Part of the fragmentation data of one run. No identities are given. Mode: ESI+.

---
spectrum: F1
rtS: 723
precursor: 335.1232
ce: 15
masses: [56.0027, 99.0459, 120.0217, 131.0435, 136.8593, 167.2133, 180.8731, 185.8416, 185.8671, 205.1209, 221.8414, 234.2435, 250.7983, 252.8611, 253.1292, 253.8583, 265.1100, 268.2222, 273.2568, 295.1308, 296.1176, 335.1255]
heights: [57, 82, 53, 53, 56, 46, 48, 52, 61, 63, 44, 48, 90, 71, 82, 46, 90, 48, 72, 53, 45, 100]

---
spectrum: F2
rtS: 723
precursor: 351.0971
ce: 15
masses: [105.0682, 136.9903, 156.9881, 211.1775, 212.8386, 256.7606, 266.1234, 281.0470, 305.3182, 309.1455]
heights: [57, 38, 84, 41, 97, 100, 43, 70, 65, 62]

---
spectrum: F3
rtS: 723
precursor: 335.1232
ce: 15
masses: [95.0867, 152.8589, 208.0943, 219.9996, 225.1324, 227.0871, 243.0869, 244.1543, 248.0798, 279.0565, 279.0672, 295.1664, 296.3227, 300.3658, 335.1186, 335.1282]
heights: [31, 13, 12, 13, 100, 20, 12, 23, 16, 16, 16, 20, 16, 10, 90, 45]

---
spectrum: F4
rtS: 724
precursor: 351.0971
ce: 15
masses: [96.9705, 115.0943, 116.0581, 119.0871, 145.0130, 151.0059, 164.8764, 169.0280, 171.0108, 192.0877, 193.0764, 227.0185, 321.1566, 322.1486, 333.1862, 335.1536]
heights: [52, 88, 50, 58, 55, 100, 77, 85, 90, 90, 45, 52, 48, 38, 35, 55]

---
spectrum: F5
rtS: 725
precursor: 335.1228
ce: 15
masses: [51.9177, 53.0470, 89.0588, 120.8828, 125.9745, 126.9625, 165.0813, 177.0893, 182.9834, 209.0650, 217.1198, 217.9259, 218.2704, 245.8874, 247.0413, 263.7230, 297.8452, 311.0809, 314.2913, 318.3401, 331.6520, 335.1201]
heights: [20, 45, 24, 20, 19, 24, 22, 29, 22, 19, 29, 20, 32, 35, 23, 39, 39, 27, 21, 25, 20, 100]

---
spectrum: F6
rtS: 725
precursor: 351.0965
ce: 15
masses: [84.8827, 91.0557, 98.9736, 112.9667, 136.0586, 150.9824, 161.0697, 166.8901, 170.9396, 191.1104, 199.9607, 206.1050, 209.0491, 226.9993, 254.2487, 270.8556, 307.1059, 324.0814, 349.1302]
heights: [25, 53, 32, 49, 64, 61, 36, 47, 61, 31, 42, 100, 42, 39, 49, 32, 34, 31, 25]

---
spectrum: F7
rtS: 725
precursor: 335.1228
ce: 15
masses: [75.0260, 115.8681, 135.9486, 147.0787, 151.1124, 171.1198, 199.9570, 223.0671, 255.9767, 260.2042, 266.0154, 291.0826, 317.8557, 335.1185]
heights: [9, 10, 5, 11, 8, 11, 17, 12, 15, 12, 6, 11, 100, 13]

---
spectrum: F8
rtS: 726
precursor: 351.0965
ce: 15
masses: [91.0542, 119.0861, 121.0767, 145.0992, 164.8753, 234.1585, 246.0153, 255.8717, 278.1319, 293.9666, 308.1642, 318.2508]
heights: [64, 55, 39, 52, 100, 86, 43, 50, 39, 41, 86, 59]

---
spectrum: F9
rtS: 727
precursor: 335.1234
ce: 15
masses: [91.0541, 135.9795, 157.0958, 162.8617, 167.1432, 170.0704, 174.0946, 178.0794, 181.0816, 193.1007, 207.0002, 228.1389, 252.0861, 252.8564, 254.8310, 261.0863, 303.2987, 319.2213, 335.1212]
heights: [58, 33, 41, 72, 71, 37, 63, 61, 33, 61, 67, 48, 85, 41, 100, 63, 33, 33, 91]

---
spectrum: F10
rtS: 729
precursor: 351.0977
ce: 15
masses: [136.0851, 139.0064, 144.9758, 155.0832, 164.8717, 165.9987, 171.0882, 173.8207, 182.0237, 186.0194, 187.8096, 205.8834, 220.0935, 224.0593, 235.1112, 245.1205, 245.1315, 291.1423]
heights: [82, 39, 48, 57, 32, 100, 32, 36, 48, 57, 36, 27, 43, 27, 34, 29, 32, 32]

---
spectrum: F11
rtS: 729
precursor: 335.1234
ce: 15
masses: [81.0667, 107.0473, 120.8709, 124.0733, 126.8782, 156.9778, 157.0762, 171.0958, 235.9627, 262.0929, 277.2636, 289.1821, 294.9624, 305.8489, 335.1188]
heights: [35, 25, 25, 35, 25, 28, 63, 80, 100, 69, 43, 57, 40, 48, 92]

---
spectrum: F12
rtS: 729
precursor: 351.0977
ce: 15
masses: [115.0582, 116.0558, 117.0686, 171.1141, 172.9881, 197.1121, 237.0753, 240.1512, 254.2434, 254.8693, 264.0583, 283.1888, 297.1058, 312.2052]
heights: [43, 60, 100, 46, 54, 51, 91, 66, 40, 51, 60, 97, 51, 54]

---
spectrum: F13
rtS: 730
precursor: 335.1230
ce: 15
masses: [93.0713, 127.9470, 128.9305, 136.8960, 136.9686, 162.0652, 162.8657, 174.0980, 178.0757, 179.0651, 204.8322, 249.0697, 251.8810, 269.8282, 277.1570, 278.1578, 293.2045, 295.9344, 321.3111, 335.1243]
heights: [41, 38, 36, 52, 27, 44, 21, 33, 30, 22, 26, 30, 40, 52, 41, 22, 49, 30, 23, 100]

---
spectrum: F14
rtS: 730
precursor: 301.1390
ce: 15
masses: [91.0541, 105.0679, 108.0455, 118.0679, 126.8801, 148.9689, 159.0824, 170.8660, 175.1109, 187.1107, 188.9652, 250.0402, 251.0109, 256.8191, 262.1340, 268.0505, 281.2190, 301.1422]
heights: [83, 42, 48, 62, 29, 67, 33, 33, 73, 44, 56, 31, 44, 100, 35, 56, 56, 65]

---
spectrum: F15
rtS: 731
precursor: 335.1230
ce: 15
masses: [69.0467, 98.9591, 120.9554, 141.9834, 162.8620, 238.1604, 239.1177, 247.1169, 256.8375, 263.2379, 263.9540, 290.9264, 327.3347]
heights: [14, 16, 7, 9, 12, 12, 8, 9, 15, 14, 12, 21, 100]

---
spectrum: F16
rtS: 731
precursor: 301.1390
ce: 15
masses: [128.0638, 132.0804, 143.0887, 153.0340, 164.9732, 167.0879, 170.8660, 174.0828, 177.0738, 189.1294, 222.8612, 245.0392, 250.0370, 286.2133]
heights: [34, 52, 50, 33, 24, 33, 57, 45, 28, 53, 33, 50, 100, 36]

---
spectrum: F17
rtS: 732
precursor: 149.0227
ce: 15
masses: [96.0537, 133.1334, 136.0749, 149.0196]
heights: [69, 100, 90, 90]

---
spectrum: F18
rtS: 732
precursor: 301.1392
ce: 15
masses: [105.0695, 107.0847, 137.0952, 142.0765, 148.9409, 160.8715, 166.9890, 167.0853, 185.1184, 185.1302, 198.8927, 201.8623, 204.0892, 240.1857, 245.1901, 255.9950, 263.0482, 266.0560, 290.8022, 301.1382]
heights: [49, 35, 69, 41, 31, 29, 29, 39, 31, 45, 45, 29, 51, 100, 37, 31, 35, 33, 33, 67]

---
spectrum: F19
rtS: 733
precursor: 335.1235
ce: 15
masses: [88.9743, 91.0562, 125.0978, 150.1326, 170.9900, 209.0299, 235.1542, 257.0617, 273.2567, 277.0648, 286.8067, 290.1958, 292.1987, 297.1928, 308.7301]
heights: [45, 32, 52, 36, 36, 34, 54, 29, 32, 27, 39, 43, 45, 100, 43]

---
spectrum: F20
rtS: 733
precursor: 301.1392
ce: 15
masses: [108.0583, 108.0976, 128.8733, 129.0644, 139.0535, 140.9867, 144.8677, 157.1029, 164.0775, 184.0861, 192.1452, 205.0675, 206.0751, 242.0506, 259.0848, 272.0487, 275.0516, 284.0776]
heights: [40, 38, 52, 88, 60, 55, 67, 98, 50, 48, 43, 40, 100, 50, 48, 85, 40, 67]

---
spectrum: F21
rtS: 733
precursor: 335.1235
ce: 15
masses: [67.0545, 74.9616, 91.0549, 93.0725, 105.0688, 128.0633, 143.0730, 165.0673, 167.0839, 171.2039, 179.0802, 187.1153, 189.0132, 212.0891, 252.8568, 262.7672, 263.2378, 268.0610, 279.0871, 296.1672, 296.3311, 335.1204]
heights: [42, 17, 15, 27, 16, 32, 18, 29, 22, 51, 49, 75, 24, 18, 26, 21, 22, 20, 32, 21, 76, 100]

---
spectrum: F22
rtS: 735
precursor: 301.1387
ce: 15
masses: [105.0688, 106.0670, 126.8740, 132.0681, 132.9418, 156.8615, 159.1182, 229.0278, 234.9450, 239.0514, 259.1229, 274.1368, 299.1247]
heights: [33, 57, 52, 100, 59, 52, 76, 52, 50, 86, 98, 40, 36]

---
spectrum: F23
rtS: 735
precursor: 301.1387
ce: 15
masses: [103.0542, 111.8730, 130.0671, 198.1289, 206.0963, 215.0470, 215.1060, 219.1319, 221.0411, 225.0398, 291.8549]
heights: [46, 29, 100, 47, 35, 28, 26, 59, 75, 65, 47]

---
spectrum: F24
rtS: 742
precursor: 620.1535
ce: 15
masses: [141.0633, 141.0723, 175.0527, 261.1255, 262.1291, 263.7385, 314.2770, 351.0703, 367.2990, 387.0056, 405.0382, 435.4240, 523.3536, 524.3531, 525.3519, 575.0979, 575.1100, 576.0956, 576.1089, 577.1054, 618.5043, 620.1491]
heights: [5, 5, 13, 17, 14, 7, 5, 6, 6, 6, 7, 5, 47, 13, 6, 100, 20, 13, 22, 8, 7, 8]

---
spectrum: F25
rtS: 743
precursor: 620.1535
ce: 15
masses: [110.1061, 132.0477, 152.0551, 227.2032, 236.8288, 261.1249, 262.1271, 263.1194, 419.1053, 439.6973, 472.0320, 505.3404, 523.3474, 523.3570, 524.3530, 525.3447, 575.0945, 575.1054, 576.0988, 577.1046, 578.5464, 620.1517]
heights: [9, 10, 8, 7, 8, 20, 20, 10, 9, 8, 7, 10, 18, 40, 18, 11, 100, 45, 42, 10, 8, 11]

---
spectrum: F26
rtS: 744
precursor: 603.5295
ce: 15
masses: [109.0523, 121.1000, 121.1033, 192.0387, 192.0441, 192.0912, 222.0491, 227.1990, 257.1312, 261.1088, 264.0605, 265.2533, 341.0840, 341.0925, 368.8593, 392.3660, 541.3187, 575.0950, 576.1152, 585.6113, 588.4128, 603.5290]
heights: [9, 6, 6, 30, 18, 7, 5, 5, 5, 6, 26, 27, 6, 27, 10, 8, 8, 100, 8, 6, 6, 60]

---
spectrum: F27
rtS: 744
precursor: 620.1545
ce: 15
masses: [117.0683, 124.0731, 133.0877, 203.0262, 243.1137, 261.1252, 299.0467, 313.2716, 406.8797, 419.2314, 450.9753, 482.0633, 521.3336, 523.3505, 524.3553, 525.3535, 525.3770, 575.0968, 576.0984, 577.0573, 577.1057, 620.1532]
heights: [19, 7, 5, 6, 9, 18, 5, 6, 6, 6, 7, 8, 6, 48, 6, 8, 6, 100, 23, 6, 10, 18]

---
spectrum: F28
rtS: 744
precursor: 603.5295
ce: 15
masses: [79.0543, 95.0854, 107.0870, 109.1029, 114.0379, 124.0732, 192.0423, 197.1664, 228.0894, 237.2207, 264.0607, 265.0647, 319.1848, 327.0724, 341.0916, 342.0880, 359.7581, 419.0987, 419.1059, 575.0876, 575.1016, 603.5316]
heights: [16, 13, 14, 8, 15, 11, 19, 9, 7, 7, 26, 10, 10, 7, 35, 7, 9, 7, 9, 30, 48, 100]

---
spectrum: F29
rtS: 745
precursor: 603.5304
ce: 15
masses: [81.0703, 83.0821, 95.0821, 112.0764, 124.0756, 192.0378, 215.0222, 247.2401, 263.2365, 264.0542, 264.0623, 324.3256, 334.2367, 341.0888, 369.0081, 376.1307, 497.1376, 500.7084, 515.1866, 550.0271, 575.0973, 603.5327]
heights: [7, 6, 18, 6, 10, 11, 6, 14, 6, 6, 22, 7, 8, 16, 8, 5, 7, 16, 7, 7, 100, 91]

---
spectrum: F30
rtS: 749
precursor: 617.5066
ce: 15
masses: [77.0403, 113.0594, 125.1299, 201.1119, 228.2014, 244.0898, 264.2685, 266.2659, 352.7567, 430.0273, 445.2953, 463.0482, 471.3578, 500.8063, 523.3506, 523.3616, 567.0507, 575.0988, 576.0903, 576.1036, 582.4108, 617.5070]
heights: [5, 5, 4, 3, 5, 3, 7, 3, 4, 3, 4, 3, 3, 4, 22, 9, 3, 44, 7, 5, 7, 100]

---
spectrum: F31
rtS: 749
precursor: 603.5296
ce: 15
masses: [93.0693, 95.0847, 97.0995, 100.0044, 109.1002, 160.0790, 192.0409, 193.0420, 239.1405, 253.2730, 264.0628, 282.2774, 341.0859, 341.0962, 370.3487, 405.0121, 460.3545, 470.2722, 575.0923, 575.1027, 589.1077, 603.5282]
heights: [6, 12, 8, 6, 6, 7, 25, 10, 7, 9, 34, 13, 9, 13, 5, 9, 6, 6, 31, 15, 6, 100]

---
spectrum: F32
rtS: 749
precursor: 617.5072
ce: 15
masses: [88.0223, 149.0595, 161.0931, 209.8203, 227.2011, 233.0477, 243.1134, 251.1703, 261.1227, 264.2637, 265.2525, 327.1774, 380.4260, 380.9575, 481.0686, 490.5198, 523.3431, 523.3563, 575.0962, 576.1031, 587.3459, 617.5049]
heights: [4, 4, 3, 4, 8, 3, 3, 5, 9, 4, 5, 3, 12, 7, 7, 4, 4, 15, 33, 9, 3, 100]

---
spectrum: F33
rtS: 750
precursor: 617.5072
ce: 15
masses: [98.9863, 130.0845, 143.1048, 227.2002, 238.2511, 261.1289, 264.2697, 265.2701, 283.1038, 302.2471, 308.1586, 419.1027, 446.5364, 523.3392, 523.3519, 544.2922, 575.0907, 575.1025, 579.5801, 581.8235, 600.2578, 617.5060]
heights: [5, 3, 3, 5, 3, 12, 8, 5, 3, 5, 3, 3, 6, 3, 17, 3, 10, 11, 3, 4, 3, 100]

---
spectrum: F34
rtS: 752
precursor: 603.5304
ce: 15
masses: [81.0699, 93.0717, 153.1270, 192.0413, 252.2680, 264.0569, 264.0653, 265.0652, 266.2595, 341.0909, 341.7129, 382.8134, 419.0938, 419.1038, 481.0587, 491.9343, 512.7135, 535.3975, 559.4236, 573.3326, 575.0930, 603.5306]
heights: [14, 6, 6, 11, 15, 9, 21, 12, 7, 30, 8, 6, 6, 9, 10, 7, 6, 6, 9, 7, 14, 100]

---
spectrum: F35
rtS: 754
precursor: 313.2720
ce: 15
masses: [70.0721, 77.0384, 91.0531, 92.0581, 110.0960, 117.0669, 125.0050, 127.0549, 168.9822, 185.9979, 187.9932, 193.9646, 199.1087, 199.1210, 200.0229, 200.9956, 211.0432, 215.1117, 243.0856, 248.9896, 272.1164, 311.0618]
heights: [20, 26, 20, 43, 27, 100, 30, 34, 41, 22, 28, 24, 49, 25, 24, 24, 51, 39, 24, 28, 28, 42]

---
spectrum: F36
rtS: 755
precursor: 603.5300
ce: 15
masses: [95.0479, 95.0840, 123.1157, 135.0841, 187.1520, 192.0384, 192.0451, 227.0903, 257.1293, 264.0624, 264.2704, 323.0807, 341.0919, 342.0899, 381.2647, 382.7569, 414.8190, 428.2029, 481.0590, 575.1005, 603.5263, 603.5372]
heights: [8, 9, 8, 9, 7, 16, 7, 15, 7, 7, 15, 8, 19, 9, 10, 12, 13, 7, 13, 37, 100, 40]

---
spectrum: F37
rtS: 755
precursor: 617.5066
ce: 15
masses: [105.0686, 152.0606, 159.0592, 164.9653, 183.0389, 224.8661, 239.0548, 265.2702, 290.3624, 311.9297, 322.9989, 341.3139, 361.2697, 436.0405, 521.3370, 523.3499, 534.7354, 540.3965, 575.0955, 601.4595, 613.0026, 617.5062]
heights: [3, 2, 3, 3, 3, 2, 2, 4, 6, 2, 3, 3, 2, 7, 2, 12, 2, 2, 11, 2, 3, 100]

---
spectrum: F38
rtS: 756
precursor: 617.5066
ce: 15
masses: [81.0695, 125.0690, 131.0824, 139.0560, 184.0750, 261.1101, 261.1247, 265.2718, 334.2433, 351.1452, 376.4642, 419.0947, 419.1040, 424.2971, 468.2040, 505.5042, 523.3510, 572.4053, 575.0967, 608.1815, 612.9885, 617.5055]
heights: [3, 2, 3, 2, 2, 2, 8, 3, 2, 4, 4, 2, 2, 3, 3, 3, 11, 2, 19, 2, 3, 100]

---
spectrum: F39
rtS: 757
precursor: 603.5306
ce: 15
masses: [95.0847, 109.1013, 112.0760, 121.1033, 149.1317, 171.1368, 192.0391, 243.1134, 264.0622, 265.0638, 265.2502, 280.2695, 306.2786, 322.1165, 340.2950, 341.0901, 357.1440, 495.2754, 563.4448, 575.1014, 595.7862, 603.5306]
heights: [12, 13, 6, 7, 6, 3, 7, 4, 17, 4, 8, 4, 4, 3, 5, 7, 6, 4, 7, 10, 4, 100]

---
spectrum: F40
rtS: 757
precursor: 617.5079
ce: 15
masses: [105.0692, 149.0250, 227.1992, 261.1251, 265.2743, 299.1530, 321.1257, 328.1859, 332.1855, 335.8316, 340.2576, 359.1040, 403.8651, 463.1708, 481.0589, 517.2286, 518.6637, 523.3519, 575.0927, 576.0969, 577.1085, 617.5080]
heights: [2, 2, 3, 3, 4, 4, 2, 3, 2, 2, 2, 3, 2, 3, 2, 2, 2, 6, 11, 2, 2, 100]

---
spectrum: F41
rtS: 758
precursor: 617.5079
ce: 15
masses: [115.9222, 123.1126, 184.8869, 243.1222, 249.1644, 261.1270, 264.2655, 313.2731, 314.2803, 330.2288, 381.1407, 404.9781, 409.2536, 419.1022, 436.1360, 451.3407, 499.8822, 523.3577, 575.0987, 576.0988, 578.6326, 617.5077]
heights: [3, 2, 2, 3, 4, 5, 4, 6, 3, 2, 5, 3, 3, 2, 4, 2, 2, 12, 22, 4, 2, 100]

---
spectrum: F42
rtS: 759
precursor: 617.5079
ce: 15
masses: [77.0390, 85.9655, 135.1154, 143.0848, 240.1171, 265.2690, 280.3036, 338.7507, 341.0913, 352.2538, 362.7599, 366.1631, 411.7419, 477.2798, 510.0631, 521.3369, 523.3500, 563.7803, 575.0947, 575.2394, 576.1029, 617.5092]
heights: [2, 4, 2, 2, 2, 2, 2, 2, 3, 3, 2, 2, 2, 2, 2, 2, 16, 3, 10, 2, 5, 100]

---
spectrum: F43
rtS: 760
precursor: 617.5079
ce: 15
masses: [93.0688, 124.0744, 125.9343, 159.1171, 219.2121, 251.0389, 261.1245, 264.2630, 267.0852, 274.9946, 339.2866, 375.1803, 402.9652, 419.1068, 470.8719, 521.3354, 523.3557, 575.0961, 576.0969, 595.6772, 615.0410, 617.5081]
heights: [3, 3, 1, 2, 2, 2, 2, 3, 1, 1, 2, 1, 1, 5, 2, 3, 8, 8, 3, 1, 1, 100]

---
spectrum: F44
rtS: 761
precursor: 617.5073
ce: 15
masses: [90.9680, 223.0626, 227.1994, 261.1218, 277.2834, 279.1302, 297.1083, 351.2135, 359.1012, 362.1882, 401.0240, 447.2618, 461.0313, 481.0585, 521.3437, 522.4048, 523.3499, 575.1011, 576.0950, 579.3834, 600.6896, 617.5069]
heights: [2, 2, 4, 4, 2, 3, 2, 2, 2, 2, 2, 2, 2, 2, 3, 2, 8, 14, 2, 3, 2, 100]

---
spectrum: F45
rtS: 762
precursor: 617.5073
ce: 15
masses: [140.0463, 162.1257, 168.0618, 201.1245, 261.1249, 264.1372, 264.2650, 264.7231, 266.2748, 314.2736, 357.1903, 419.1068, 447.2929, 523.3544, 531.4090, 539.3378, 575.0782, 575.0927, 575.1028, 576.1040, 607.8488, 617.5079]
heights: [2, 2, 2, 2, 5, 2, 3, 2, 2, 1, 2, 2, 3, 5, 2, 2, 2, 4, 4, 4, 1, 100]

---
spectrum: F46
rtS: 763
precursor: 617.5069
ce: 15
masses: [164.1470, 173.1435, 187.0955, 250.2519, 264.2700, 278.9771, 361.2655, 361.3583, 375.2138, 376.0556, 377.0186, 385.9196, 403.7420, 465.2241, 485.3648, 523.3503, 575.0959, 575.1104, 576.0953, 583.4871, 585.7491, 617.5065]
heights: [2, 2, 1, 4, 2, 2, 1, 2, 2, 2, 3, 1, 1, 2, 1, 6, 9, 2, 2, 1, 2, 100]

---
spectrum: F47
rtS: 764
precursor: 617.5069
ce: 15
masses: [85.0641, 113.0600, 155.1050, 165.0925, 176.9932, 261.1182, 263.2350, 284.9701, 327.0752, 339.2879, 361.2717, 375.1289, 390.3686, 471.4664, 474.7997, 478.9110, 523.2415, 523.3445, 523.3608, 575.0963, 576.4579, 617.5063]
heights: [1, 1, 1, 1, 1, 1, 1, 1, 2, 3, 3, 1, 2, 1, 2, 1, 2, 2, 4, 5, 1, 100]

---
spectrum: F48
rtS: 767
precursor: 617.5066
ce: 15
masses: [95.0854, 144.0695, 186.0681, 239.0886, 263.2309, 264.2702, 265.2723, 313.2705, 359.1003, 395.7411, 400.1577, 421.2438, 465.2679, 481.0638, 512.8116, 523.3564, 533.1736, 575.0971, 576.0988, 594.3019, 613.5659, 617.5059]
heights: [1, 2, 1, 1, 1, 2, 2, 1, 1, 1, 1, 1, 1, 1, 1, 6, 1, 8, 3, 1, 3, 100]

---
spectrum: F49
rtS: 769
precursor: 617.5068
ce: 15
masses: [95.0479, 121.1026, 209.0320, 248.1450, 264.2629, 265.2735, 291.2355, 294.1771, 297.8998, 313.2742, 339.2812, 359.1016, 376.0123, 415.7979, 523.3532, 535.4925, 549.2061, 575.0934, 575.1129, 576.1033, 584.6759, 617.5049]
heights: [2, 1, 1, 1, 2, 4, 1, 1, 1, 1, 1, 2, 1, 1, 4, 1, 1, 2, 1, 2, 1, 100]

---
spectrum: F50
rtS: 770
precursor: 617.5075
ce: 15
masses: [83.0875, 87.0963, 153.1028, 159.0572, 225.2530, 261.1270, 264.2653, 264.2698, 292.8402, 405.1133, 405.1394, 523.3521, 535.4542, 537.2347, 569.7076, 570.7264, 575.0899, 575.1016, 576.1026, 576.3682, 579.0944, 617.5073]
heights: [2, 2, 2, 1, 3, 2, 3, 2, 1, 1, 3, 7, 1, 1, 2, 2, 4, 3, 1, 1, 2, 100]

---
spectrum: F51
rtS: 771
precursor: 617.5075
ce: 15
masses: [192.0422, 199.1517, 215.0297, 227.1231, 264.2657, 265.2703, 279.1515, 280.1191, 334.2486, 348.2465, 361.2726, 406.0320, 422.4914, 448.1616, 495.8498, 522.0507, 523.3508, 575.1027, 576.0988, 594.3098, 603.6061, 617.5067]
heights: [1, 1, 2, 1, 3, 2, 1, 1, 1, 1, 2, 2, 1, 1, 2, 1, 4, 6, 2, 2, 1, 100]

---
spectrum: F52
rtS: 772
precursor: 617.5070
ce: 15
masses: [219.1121, 261.1282, 261.2853, 264.2713, 287.2379, 343.1738, 356.1331, 361.2686, 364.2477, 395.2062, 447.8043, 503.2956, 505.8132, 521.3349, 523.3493, 523.3629, 536.5223, 547.5676, 549.4297, 575.0994, 599.4116, 617.5062]
heights: [1, 4, 1, 2, 1, 1, 2, 1, 1, 2, 1, 1, 1, 1, 3, 2, 2, 2, 1, 4, 1, 100]

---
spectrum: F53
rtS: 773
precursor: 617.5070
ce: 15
masses: [81.0672, 254.1616, 261.1248, 264.2659, 282.2797, 285.1829, 304.8293, 354.3693, 405.0281, 409.2416, 411.1512, 443.6674, 468.5057, 481.3093, 522.6887, 523.3495, 546.9493, 558.9344, 575.0935, 576.1035, 601.6074, 617.5069]
heights: [1, 1, 1, 2, 2, 2, 1, 2, 1, 1, 2, 2, 1, 1, 1, 9, 1, 2, 6, 1, 1, 100]

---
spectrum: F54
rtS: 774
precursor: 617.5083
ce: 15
masses: [161.1339, 180.0682, 261.1233, 264.2638, 265.2711, 267.0838, 289.2567, 308.9683, 339.2819, 343.1640, 391.8735, 392.3165, 422.8480, 433.2789, 520.7584, 523.3529, 565.6651, 575.0935, 575.1058, 576.0973, 578.2935, 617.5085]
heights: [2, 2, 4, 2, 3, 2, 2, 2, 2, 1, 5, 2, 2, 2, 2, 3, 2, 1, 4, 2, 2, 100]

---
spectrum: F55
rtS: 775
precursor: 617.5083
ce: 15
masses: [123.1183, 151.1097, 171.0763, 173.1340, 201.1090, 210.0110, 264.2698, 265.2701, 301.2149, 339.2881, 343.9152, 405.2453, 470.7675, 516.5082, 521.3327, 523.3571, 575.0952, 588.1000, 596.3001, 597.1903, 601.3985, 617.5065]
heights: [3, 1, 1, 1, 2, 2, 3, 2, 2, 1, 1, 1, 1, 1, 2, 2, 7, 1, 1, 3, 1, 100]

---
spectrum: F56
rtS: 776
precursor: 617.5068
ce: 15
masses: [123.0601, 135.1158, 137.0069, 215.0234, 215.1317, 261.1215, 261.1278, 264.2743, 264.8076, 289.1747, 323.0688, 334.2759, 339.2887, 419.1005, 497.5982, 523.3430, 523.3541, 529.2800, 533.0171, 575.0963, 596.9529, 617.5071]
heights: [4, 2, 1, 1, 3, 2, 2, 1, 1, 1, 2, 1, 1, 1, 1, 2, 2, 1, 1, 6, 2, 100]

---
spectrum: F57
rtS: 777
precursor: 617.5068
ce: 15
masses: [97.1017, 123.1138, 167.0835, 178.0591, 184.0938, 227.2006, 261.1194, 264.2640, 264.2712, 291.2295, 361.2686, 523.3560, 531.1691, 532.7447, 542.2087, 565.3352, 575.0981, 575.1074, 576.0968, 579.6968, 609.8646, 617.5078]
heights: [2, 1, 2, 1, 1, 1, 2, 1, 4, 1, 1, 4, 1, 1, 1, 2, 3, 2, 2, 1, 1, 100]

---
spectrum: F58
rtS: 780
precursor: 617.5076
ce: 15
masses: [69.0712, 193.1416, 197.0814, 240.0972, 264.2651, 266.2729, 288.0367, 338.9275, 343.0717, 417.0867, 459.2105, 463.1613, 484.1992, 523.3484, 524.0382, 548.3134, 559.0413, 575.0969, 575.1127, 576.0986, 583.2426, 617.5054]
heights: [2, 3, 3, 3, 2, 3, 4, 2, 5, 2, 2, 3, 2, 12, 3, 2, 2, 4, 2, 3, 2, 100]

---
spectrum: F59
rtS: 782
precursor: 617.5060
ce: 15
masses: [109.0991, 121.0993, 227.1985, 252.2730, 255.2353, 261.1227, 264.2657, 265.2668, 283.2642, 313.2759, 359.0969, 388.3972, 409.2821, 444.0676, 460.7983, 480.1790, 523.3368, 523.3545, 547.5238, 575.1019, 577.1385, 617.5063]
heights: [1, 2, 3, 1, 3, 2, 2, 1, 2, 4, 1, 2, 2, 2, 2, 1, 1, 3, 2, 2, 1, 100]

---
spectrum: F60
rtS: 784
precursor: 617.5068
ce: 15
masses: [111.1167, 228.2026, 261.1242, 313.2674, 339.2842, 342.6932, 354.3686, 380.7352, 420.4885, 448.7567, 489.3104, 495.2070, 523.3496, 527.8290, 530.3577, 554.0922, 564.7971, 573.2213, 575.1068, 583.5982, 588.4696, 617.5074]
heights: [2, 2, 1, 2, 1, 3, 1, 1, 2, 1, 1, 1, 1, 1, 2, 1, 1, 1, 2, 2, 1, 100]

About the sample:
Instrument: Waters SYNAPT G2-S
